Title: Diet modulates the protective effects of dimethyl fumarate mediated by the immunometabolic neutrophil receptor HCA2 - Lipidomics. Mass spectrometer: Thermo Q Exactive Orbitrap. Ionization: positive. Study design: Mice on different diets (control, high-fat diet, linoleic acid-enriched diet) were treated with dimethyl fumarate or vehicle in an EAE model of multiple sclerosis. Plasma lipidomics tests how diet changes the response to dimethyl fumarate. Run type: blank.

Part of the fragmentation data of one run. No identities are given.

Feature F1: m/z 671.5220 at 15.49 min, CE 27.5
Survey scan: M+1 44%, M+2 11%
[91.9492:8];[109.9513:3];[300.0212:4];[529.3853:12];[541.3838:6];[567.4380:11];[585.4479:11];[615.4586:14];[671.5242:100]

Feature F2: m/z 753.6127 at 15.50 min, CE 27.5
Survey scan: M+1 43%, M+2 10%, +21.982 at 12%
[91.9518:16];[104.0406:4];[122.9682:5];[164.1846:4];[184.0740:100];[307.6758:4];[329.0142:4];[356.7804:4]

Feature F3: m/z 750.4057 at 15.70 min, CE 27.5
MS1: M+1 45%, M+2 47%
[91.9504:35];[145.8254:8];[212.0781:8];[553.5078:10];[709.3825:100];[750.4156:11]

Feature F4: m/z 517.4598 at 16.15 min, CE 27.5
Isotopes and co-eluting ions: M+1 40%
[57.0703:11];[88.0407:10];[91.9533:18];[190.1076:10];[444.0858:10];[466.9187:10];[517.4627:100]

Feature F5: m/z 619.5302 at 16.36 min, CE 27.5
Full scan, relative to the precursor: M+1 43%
[91.9538:21];[141.0940:12];[149.8394:14];[180.0759:11];[619.5284:100]

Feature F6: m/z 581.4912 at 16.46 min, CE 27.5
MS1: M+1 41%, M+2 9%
[91.9516:12];[464.1433:5];[581.4930:100]

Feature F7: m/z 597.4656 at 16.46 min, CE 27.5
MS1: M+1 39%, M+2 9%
[91.9493:100];[91.9547:83];[126.0250:40];[137.9342:40];[193.0185:47];[301.7873:45]

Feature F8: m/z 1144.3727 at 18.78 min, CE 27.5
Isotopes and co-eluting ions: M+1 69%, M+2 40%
[90.1140:22];[91.9479:58];[91.9544:88];[105.1281:22];[167.0559:47];[225.0442:67];[239.0957:100];[299.0617:55];[490.2173:25];[553.4870:25];[709.6888:24];[723.5400:25]

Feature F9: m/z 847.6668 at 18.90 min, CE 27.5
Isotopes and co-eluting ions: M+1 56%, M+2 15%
[91.9508:100];[120.9230:20];[661.9860:26];[675.5184:38]

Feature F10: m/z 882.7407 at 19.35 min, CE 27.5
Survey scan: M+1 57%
[69.0856:19];[91.9509:100];[134.1227:18];[237.7816:21];[253.7655:22];[320.6966:22];[344.8978:25];[447.3463:43];[514.3391:25];[629.9046:26]

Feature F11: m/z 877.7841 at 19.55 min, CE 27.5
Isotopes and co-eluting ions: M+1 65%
[71.0858:55];[79.9279:41];[91.9482:71];[91.9542:100];[97.1017:36];[121.8452:37];[210.9381:45];[225.2223:50];[259.2078:41];[453.3587:80];[523.4748:65];[642.5150:52]

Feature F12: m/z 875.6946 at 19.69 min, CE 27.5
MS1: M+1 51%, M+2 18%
[82.0185:22];[83.9428:21];[91.9503:100];[166.1783:22];[645.5102:41];[703.5476:45]
